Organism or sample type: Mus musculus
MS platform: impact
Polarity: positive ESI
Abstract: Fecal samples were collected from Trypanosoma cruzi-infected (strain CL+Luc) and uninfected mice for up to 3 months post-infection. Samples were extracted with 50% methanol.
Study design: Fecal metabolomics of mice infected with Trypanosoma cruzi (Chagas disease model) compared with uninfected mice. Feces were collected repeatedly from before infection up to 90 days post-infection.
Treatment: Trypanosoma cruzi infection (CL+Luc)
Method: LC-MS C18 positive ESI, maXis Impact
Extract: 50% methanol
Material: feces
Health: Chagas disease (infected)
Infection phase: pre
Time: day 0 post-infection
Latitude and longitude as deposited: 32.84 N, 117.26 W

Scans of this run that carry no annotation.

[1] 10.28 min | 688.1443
**major** 117.0951, 175.1361, 389.2522, 410.2591, 438.2894, 439.2799, 447.2947, 468.3027, 497.3225, 505.3356, 563.3776, 621.4210, 679.4615, 681.4421

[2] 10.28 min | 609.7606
**major** 117.0951, 175.1368, 313.2018, 331.2113, 371.2421, 380.2466, 389.2520, 409.2711, 438.2908, 447.2943, 467.3122, 496.3328, 505.3366, 563.3769

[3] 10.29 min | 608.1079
**major** 117.0955, 175.1365, 313.2019, 380.2464, 389.2523, 409.2685, 409.7730, 438.2903, 447.2951, 467.3113, 496.3348, 505.3351, 563.3777, 564.3810

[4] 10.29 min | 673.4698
**major** 117.0953, 175.1368, 388.2475, 389.2518, 405.2479, 409.2679, 417.2658, 446.2879, 447.2935, 475.3084, 504.3292, 505.3358, 563.3768, 621.4200

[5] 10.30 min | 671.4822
**major** 117.0953, 175.1364, 233.1783, 389.2525, 405.2472, 446.2872, 447.2931, 463.2910, 505.3372, 521.3315, 563.3788, 579.3724, 621.4201, 637.4162

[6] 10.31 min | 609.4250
**major** 117.0951, 175.1359, 313.2017, 331.2119, 371.2447, 380.2484, 389.2523, 409.2694, 438.2904, 447.2960, 467.3117, 496.3326, 505.3357, 563.3778

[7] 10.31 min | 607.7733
**major** 117.0949, 175.1372, 313.2017, 371.2419, 380.2485, 389.2530, 409.2694, 438.2892, 447.2947, 448.2986, 467.3100, 496.3290, 505.3358, 563.3774

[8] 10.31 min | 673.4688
**major** 117.0949, 175.1361, 388.2450, 389.2517, 409.2678, 417.2661, 446.2871, 447.2942, 475.3079, 504.3292, 505.3359, 563.3766, 621.4182, 637.4134

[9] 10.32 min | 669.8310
**major** 117.0952, 175.1363, 389.2539, 405.2472, 409.2695, 417.2661, 446.2873, 447.2941, 463.2907, 475.3084, 505.3348, 563.3777, 621.4188, 637.4135

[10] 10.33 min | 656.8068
**major** 117.0945, 175.1362, 361.2213, 389.2519, 419.2637, 447.2952, 453.2950, 477.3049, 505.3352, 535.3455, 563.3768, 593.3900, 621.4211, 651.4295

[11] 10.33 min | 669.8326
**major** 117.0949, 175.1364, 389.2523, 405.2484, 409.2694, 417.2666, 446.2884, 447.2931, 475.3089, 505.3351, 563.3788, 621.4191, 667.4453, 667.7798

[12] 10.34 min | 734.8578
**major** 99.0850, 115.0796, 117.0955, 133.0892, 157.1260, 175.1362, 233.1777, 447.2932, 505.3323, 563.3781, 731.1570, 731.4906, 731.8216, 732.1594

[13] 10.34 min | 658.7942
**major** 117.0952, 175.1373, 380.2480, 389.2525, 419.2630, 424.2748, 447.2928, 453.2938, 477.3053, 482.3153, 505.3358, 563.3783, 621.4174, 651.4303

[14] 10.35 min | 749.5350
**major** 99.0853, 117.0951, 157.1259, 175.1359, 233.1775, 447.2913, 505.3293, 563.3708, 621.4149, 679.4589, 737.5027, 745.8270, 746.1652, 746.5016

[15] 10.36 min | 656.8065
**major** 117.0948, 175.1358, 361.2218, 389.2521, 419.2631, 424.2739, 447.2938, 477.3039, 505.3354, 535.3455, 563.3757, 593.3871, 621.4178, 651.4277

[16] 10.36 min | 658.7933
**major** 117.0949, 389.2523, 395.2534, 409.2703, 419.2616, 424.2744, 438.2906, 447.2927, 453.2949, 477.3039, 505.3353, 563.3765, 621.4199, 651.4292

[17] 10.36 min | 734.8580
**major** 99.0850, 117.0948, 133.0895, 157.1240, 175.1356, 233.1768, 389.2517, 447.2926, 505.3371, 621.4199, 679.4581, 731.1519, 731.4855, 731.8229

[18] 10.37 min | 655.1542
**major** 117.0945, 175.1363, 389.2519, 419.2634, 447.2930, 453.2957, 477.3049, 505.3337, 535.3443, 563.3770, 621.4182, 651.4293, 652.1899, 652.4401

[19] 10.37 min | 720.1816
**major** 99.0849, 115.0793, 117.0947, 133.0901, 157.1262, 175.1359, 233.1763, 447.2932, 505.3380, 563.3746, 621.4194, 716.8130, 717.1491, 717.4839

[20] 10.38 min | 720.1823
**major** 99.0847, 115.0789, 117.0948, 157.1256, 175.1361, 389.2521, 447.2928, 505.3361, 563.3771, 621.4181, 679.4592, 716.4768, 716.8133, 717.1470

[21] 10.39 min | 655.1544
**major** 117.0953, 175.1357, 389.2522, 419.2627, 424.2731, 447.2926, 477.3044, 505.3347, 563.3759, 593.3901, 621.4192, 651.4295, 652.1917, 652.4391

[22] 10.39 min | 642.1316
**major** 117.0947, 175.1362, 389.2534, 402.2618, 433.2807, 447.2928, 491.3203, 505.3350, 549.3596, 563.3774, 607.4008, 621.4203, 638.6704, 638.7664

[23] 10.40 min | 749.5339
**major** 117.0954, 133.0898, 157.1244, 175.1370, 389.2484, 447.2876, 505.3278, 534.3395, 563.3751, 621.4126, 679.4594, 737.5023, 745.8245, 746.1647

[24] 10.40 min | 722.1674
**major** 722.1567
**minor** 117.0955, 157.1251, 175.1364, 389.2524, 432.2716, 447.2938, 461.2936, 490.3148, 505.3345, 519.3354, 563.3771, 621.4188, 679.4630

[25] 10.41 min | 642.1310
**major** 117.0954, 175.1359, 375.2377, 389.2516, 409.2698, 433.2785, 447.2947, 460.3029, 491.3203, 505.3374, 549.3614, 563.3794, 607.4048, 621.4204

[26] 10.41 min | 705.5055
**major** 99.0850, 115.0791, 117.0948, 157.1260, 175.1367, 233.1779, 447.2945, 468.3010, 505.3336, 621.4201, 651.4277, 679.4608, 702.1399, 702.4737

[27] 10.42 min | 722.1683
**major** 117.0950, 175.1357, 389.2519, 403.2520, 409.2676, 432.2727, 438.2901, 447.2927, 461.2921, 490.3140, 505.3358, 563.3798, 621.4195, 679.4613

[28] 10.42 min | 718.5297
**major** 117.0950, 157.1259, 175.1367, 233.1784, 389.2535, 432.2733, 447.2939, 505.3342, 563.3773, 621.4190, 679.4622, 716.1429, 716.4782, 716.8116

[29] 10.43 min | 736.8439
**major** 117.0953, 175.1368, 363.2022, 389.2547, 447.2943, 454.2860, 483.3033, 505.3344, 512.3285, 541.3465, 563.3780, 621.4195, 679.4600, 711.4515

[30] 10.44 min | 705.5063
**major** 99.0848, 117.0954, 157.1260, 175.1359, 389.2528, 439.2815, 447.2941, 505.3372, 563.3775, 621.4205, 679.4620, 681.4396, 702.1379, 702.4783

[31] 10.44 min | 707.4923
**major** 707.4819
**minor** 99.0851, 117.0951, 175.1368, 389.2521, 439.2811, 447.2950, 468.3024, 497.3222, 505.3362, 563.3774, 621.4205, 679.4622, 681.4399

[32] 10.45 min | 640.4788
**major** 117.0950, 375.2384, 389.2523, 409.2702, 433.2771, 447.2941, 460.3020, 489.3253, 491.3199, 505.3357, 549.3631, 563.3787, 607.4050, 621.4193

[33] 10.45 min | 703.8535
**major** 117.0949, 157.1261, 175.1360, 389.2532, 439.2804, 447.2953, 468.3003, 505.3366, 563.3773, 621.4168, 679.4625, 701.4697, 701.8014, 702.1385

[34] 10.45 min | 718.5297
**major** 117.0952, 175.1363, 233.1780, 389.2520, 447.2954, 461.2946, 490.3144, 505.3367, 621.4186, 679.4604, 692.4698, 716.1456, 716.4799, 716.8133

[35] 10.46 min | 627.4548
**major** 117.0954, 175.1355, 313.2003, 380.2472, 389.2522, 409.2706, 409.7728, 438.2901, 447.2947, 467.3109, 496.3327, 505.3366, 563.3788, 621.4189

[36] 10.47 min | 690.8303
**major** 117.0954, 175.1372, 389.2535, 405.2480, 447.2940, 505.3362, 563.3771, 621.4193, 637.4164, 679.4625, 687.8017, 688.4684, 688.7165, 688.9670

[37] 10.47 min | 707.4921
**major** 707.4818
**minor** 117.0953, 389.2523, 409.2699, 410.2593, 438.2903, 439.2802, 447.2957, 468.3020, 497.3247, 505.3358, 563.3774, 621.4194, 679.4616

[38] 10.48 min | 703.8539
**major** 117.0953, 175.1365, 389.2539, 410.2591, 439.2809, 447.2947, 468.3030, 505.3366, 563.3782, 621.4197, 679.4623, 701.4697, 701.8041, 702.1390

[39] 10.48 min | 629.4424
**major** 117.0950, 175.1362, 380.2496, 389.2536, 409.2706, 438.2906, 438.7935, 447.2955, 467.3106, 496.3315, 505.3353, 563.3771, 621.4216, 622.4226

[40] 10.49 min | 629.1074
**major** 117.0950, 175.1359, 371.2434, 380.2489, 389.2516, 409.2694, 438.2893, 447.2942, 467.3101, 496.3327, 505.3356, 525.3538, 563.3767, 621.4174

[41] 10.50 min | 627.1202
**major** 117.0947, 175.1361, 313.2012, 380.2483, 389.2517, 409.2698, 438.2890, 438.7915, 447.2942, 467.3102, 496.3311, 505.3347, 563.3766, 621.4185

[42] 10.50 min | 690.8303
**major** 117.0945, 175.1357, 389.2520, 405.2462, 446.2864, 447.2935, 463.2876, 505.3344, 563.3753, 621.4181, 637.4135, 679.4565, 688.7160, 688.9645

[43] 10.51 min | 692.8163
**major** 117.0951, 175.1358, 388.2448, 389.2522, 417.2662, 438.2900, 446.2863, 447.2931, 475.3065, 504.3273, 505.3342, 563.3761, 621.4179, 679.4612

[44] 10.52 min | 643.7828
**major** 117.0956, 389.2527, 431.2799, 433.2760, 447.2933, 505.3327, 563.3773, 607.4058, 621.4196, 640.9293, 641.1855, 641.4362, 641.9270, 642.1765

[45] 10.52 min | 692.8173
**major** 117.0951, 175.1362, 389.2526, 405.2471, 409.2693, 417.2668, 446.2877, 447.2933, 475.3080, 504.3298, 505.3354, 563.3763, 621.4188, 679.4588

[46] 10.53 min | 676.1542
**major** 117.0951, 175.1369, 389.2527, 419.2619, 424.2757, 447.2945, 477.3047, 482.3163, 505.3350, 563.3774, 593.3878, 621.4207, 651.4289, 673.1235

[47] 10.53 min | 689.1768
**major** 117.0950, 175.1358, 389.2522, 405.2469, 417.2667, 446.2870, 447.2928, 475.3076, 504.3267, 505.3358, 563.3764, 621.4195, 637.4160, 679.4586

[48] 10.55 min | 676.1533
**major** 117.0950, 175.1369, 389.2524, 419.2630, 424.2731, 447.2945, 453.2936, 477.3031, 482.3182, 505.3354, 535.3461, 563.3764, 621.4193, 651.4303

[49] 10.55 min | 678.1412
**major** 117.0951, 389.2529, 395.2531, 409.2667, 419.2629, 424.2747, 438.2907, 447.2946, 453.2966, 482.3158, 505.3351, 563.3758, 621.4187, 651.4299

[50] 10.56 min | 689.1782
**major** 117.0952, 175.1365, 389.2517, 446.2885, 447.2938, 504.3270, 505.3336, 563.3777, 621.4174, 637.4114, 679.4600, 686.7934, 687.1273, 687.4620

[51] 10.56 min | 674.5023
**major** 117.0951, 175.1367, 389.2505, 409.2685, 419.2643, 424.2737, 438.2907, 447.2949, 453.2961, 477.3045, 505.3352, 563.3793, 621.4200, 651.4279

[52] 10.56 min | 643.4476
**major** 117.0952, 389.2465, 409.2702, 431.2820, 438.2901, 447.2910, 505.3357, 563.3759, 621.4202, 640.9321, 641.1860, 641.4370, 641.6854, 641.9246

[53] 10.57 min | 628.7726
**major** 117.0951, 313.2000, 351.2264, 380.2455, 389.2519, 409.2682, 438.2903, 447.2933, 467.3089, 496.3302, 505.3351, 563.3763, 621.4186, 622.4223

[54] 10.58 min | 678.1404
**major** 117.0949, 389.2513, 395.2525, 419.2617, 424.2726, 438.2890, 447.2930, 453.2941, 482.3154, 505.3357, 511.3361, 563.3757, 621.4185, 651.4280

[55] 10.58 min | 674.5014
**major** 117.0946, 175.1357, 389.2520, 409.2682, 419.2616, 424.2727, 447.2937, 453.2928, 477.3036, 505.3353, 563.3751, 593.3859, 621.4161, 651.4290

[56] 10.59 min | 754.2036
**major** 99.0843, 117.0944, 157.1253, 175.1359, 186.1284, 233.1769, 389.2507, 447.2935, 505.3358, 621.4180, 737.4998, 750.4989, 750.8344, 751.1686

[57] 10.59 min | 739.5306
**major** 99.0842, 115.0794, 117.0947, 157.1265, 175.1364, 233.1768, 389.2522, 447.2931, 563.3781, 621.4162, 735.8237, 736.1578, 736.4971, 737.5006

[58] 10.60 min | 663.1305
**major** 117.0946, 175.1349, 389.2520, 402.2603, 409.2678, 431.2792, 433.2785, 447.2934, 460.3022, 467.3098, 505.3348, 563.3765, 607.3986, 621.4169

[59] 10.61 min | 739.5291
**major** 99.0846, 117.0948, 157.1256, 175.1360, 233.1763, 447.2915, 505.3334, 563.3752, 621.4193, 679.4565, 735.8246, 736.1594, 736.4939, 737.4996

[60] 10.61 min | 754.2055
**major** 99.0844, 117.0945, 133.0896, 157.1250, 175.1360, 389.2525, 447.2928, 483.3047, 563.3738, 621.4186, 679.4543, 711.4520, 737.5008, 750.8347

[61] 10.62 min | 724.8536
**major** 99.0841, 115.0797, 117.0948, 157.1248, 175.1362, 233.1769, 424.2701, 447.2924, 651.4273, 679.4603, 709.4708, 721.4835, 721.8174, 722.1512

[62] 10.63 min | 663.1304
**major** 117.0951, 375.2369, 389.2515, 402.2597, 431.2800, 433.2779, 447.2932, 460.3015, 489.3218, 491.3186, 505.3334, 563.3746, 607.4029, 621.4166

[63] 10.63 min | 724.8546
**major** 117.0943, 157.1259, 175.1357, 233.1764, 389.2494, 439.2794, 447.2926, 505.3347, 563.3765, 621.4153, 679.4587, 721.4861, 721.8192, 722.1558

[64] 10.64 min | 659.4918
**major** 117.0945, 175.1360, 375.2350, 389.2508, 431.2820, 433.2771, 447.2929, 460.3038, 491.3175, 505.3346, 549.3607, 563.3743, 607.4018, 621.4200

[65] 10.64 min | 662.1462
**major** 117.0942, 175.1361, 389.2513, 431.2817, 433.2780, 438.2877, 447.2932, 460.3037, 491.3175, 505.3355, 549.3600, 563.3765, 607.4030, 621.4193

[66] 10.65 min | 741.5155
**major** 117.0948, 175.1357, 389.2508, 432.2710, 438.2890, 447.2921, 461.2907, 490.3134, 505.3355, 519.3344, 563.3747, 621.4174, 679.4596, 737.5008

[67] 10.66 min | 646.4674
**major** 117.0948, 175.1365, 380.2470, 389.2512, 409.2665, 438.2883, 447.2922, 467.3083, 496.3289, 505.3342, 563.3773, 621.4170, 643.4349, 643.7701

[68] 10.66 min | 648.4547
**major** 117.0948, 175.1355, 380.2465, 389.2527, 409.2682, 438.2885, 438.7899, 447.2920, 467.3093, 496.3303, 505.3344, 525.3499, 563.3765, 621.4173

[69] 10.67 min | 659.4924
**major** 117.0947, 175.1357, 375.2361, 389.2505, 431.2812, 433.2767, 447.2925, 460.3027, 489.3221, 491.3182, 505.3345, 563.3751, 607.4005, 621.4186

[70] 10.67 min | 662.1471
**major** 117.0946, 389.2510, 402.2592, 431.2832, 433.2774, 447.2926, 460.3010, 489.3203, 491.3188, 505.3338, 549.3604, 563.3741, 607.4004, 621.4154

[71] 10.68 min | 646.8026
**major** 117.0945, 175.1357, 371.2423, 380.2477, 389.2518, 409.2686, 438.2885, 447.2927, 467.3086, 496.3287, 505.3330, 525.3504, 563.3751, 621.4162

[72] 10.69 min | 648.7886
**major** 117.0946, 175.1360, 380.2479, 389.2507, 409.2671, 438.2880, 447.2935, 467.3092, 467.8097, 496.3297, 505.3336, 525.3506, 563.3755, 621.4173

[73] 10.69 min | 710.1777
**major** 117.0949, 175.1360, 233.1778, 389.2522, 405.2459, 446.2860, 447.2918, 475.3053, 505.3326, 563.3752, 621.4154, 679.4590, 695.4542, 706.8112

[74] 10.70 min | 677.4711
**major** 117.0943, 175.1365, 371.2408, 389.2513, 395.2521, 409.2677, 424.2701, 447.2903, 453.2959, 496.3303, 505.3325, 535.3423, 563.3768, 593.3846

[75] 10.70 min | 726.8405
**major** 117.0945, 389.2497, 410.2568, 438.2889, 439.2790, 447.2931, 449.2730, 467.3083, 468.2993, 497.3207, 505.3324, 563.3758, 621.4168, 679.4565

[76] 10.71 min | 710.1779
**major** 99.0849, 117.0946, 157.1252, 175.1360, 233.1767, 389.2519, 446.2870, 447.2932, 504.3292, 505.3348, 563.3763, 621.4188, 679.4589, 695.4545

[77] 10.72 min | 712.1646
**major** 117.0944, 388.2456, 389.2509, 405.2460, 417.2661, 438.2887, 446.2880, 447.2932, 475.3062, 504.3277, 505.3339, 563.3768, 621.4180, 679.4614

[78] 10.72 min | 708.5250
**major** 117.0950, 175.1367, 389.2518, 409.2664, 417.2647, 438.2905, 446.2847, 447.2942, 475.3078, 505.3353, 563.3774, 621.4189, 679.4601, 695.4538

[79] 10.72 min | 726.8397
**major** 117.0950, 175.1357, 409.2682, 410.2576, 438.2876, 439.2810, 447.2923, 468.3003, 497.3209, 505.3339, 526.3419, 563.3744, 621.4182, 679.4598

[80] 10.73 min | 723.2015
**major** 117.0947, 175.1362, 389.2525, 409.2672, 410.2588, 439.2793, 447.2931, 468.3004, 497.3204, 679.4609, 697.1431, 720.8151, 721.1493, 721.4810

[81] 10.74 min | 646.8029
**major** 117.0947, 175.1364, 313.2001, 380.2484, 389.2522, 409.2687, 438.2890, 447.2941, 467.3103, 496.3316, 505.3357, 563.3760, 621.4184, 622.4239

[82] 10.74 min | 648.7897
**major** 117.0952, 175.1357, 380.2484, 389.2523, 409.2681, 438.2890, 447.2939, 467.3108, 467.8120, 496.3298, 505.3356, 525.3535, 563.3764, 621.4191

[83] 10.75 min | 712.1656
**major** 117.0949, 389.2520, 409.2701, 417.2653, 446.2879, 447.2929, 467.3105, 475.3054, 504.3297, 505.3345, 563.3774, 621.4182, 679.4605, 695.4562

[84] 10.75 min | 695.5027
**major** 117.0951, 175.1357, 389.2525, 409.2693, 419.2622, 447.2942, 477.3055, 482.3148, 505.3366, 535.3463, 563.3766, 621.4180, 651.4301, 679.4594

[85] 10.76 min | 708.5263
**major** 117.0950, 175.1363, 389.2524, 409.2685, 417.2664, 446.2867, 447.2937, 504.3286, 505.3366, 563.3765, 621.4206, 637.4156, 679.4608, 706.4730

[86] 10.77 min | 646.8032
**major** 117.0956, 175.1369, 380.2488, 389.2531, 409.2708, 438.2907, 447.2952, 467.3120, 467.8137, 496.3309, 505.3362, 525.3536, 563.3789, 621.4216

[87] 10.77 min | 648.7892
**major** 648.7805
**minor** 117.0951, 380.2485, 389.2538, 409.2707, 438.2913, 447.2961, 467.3115, 496.3329, 505.3377, 525.3538, 563.3787, 621.4200, 645.6805

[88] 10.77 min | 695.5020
**major** 117.0954, 175.1363, 389.2543, 419.2657, 424.2751, 447.2960, 453.2971, 482.3171, 505.3389, 563.3781, 593.3892, 621.4202, 651.4336, 679.4619

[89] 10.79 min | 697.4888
**major** 117.0952, 389.2530, 395.2542, 419.2636, 424.2753, 447.2942, 453.2960, 477.3041, 482.3171, 505.3369, 511.3376, 563.3770, 621.4196, 679.4606

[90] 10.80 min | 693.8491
**major** 117.0951, 175.1362, 389.2521, 419.2637, 424.2755, 447.2952, 453.2956, 482.3164, 505.3367, 511.3372, 563.3763, 621.4208, 651.4302, 679.4624

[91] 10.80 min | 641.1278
**major** 117.0951, 157.1251, 175.1367, 233.1776, 331.2112, 380.2482, 389.2534, 409.2690, 438.2917, 447.2941, 467.3091, 505.3364, 563.3768, 621.4174
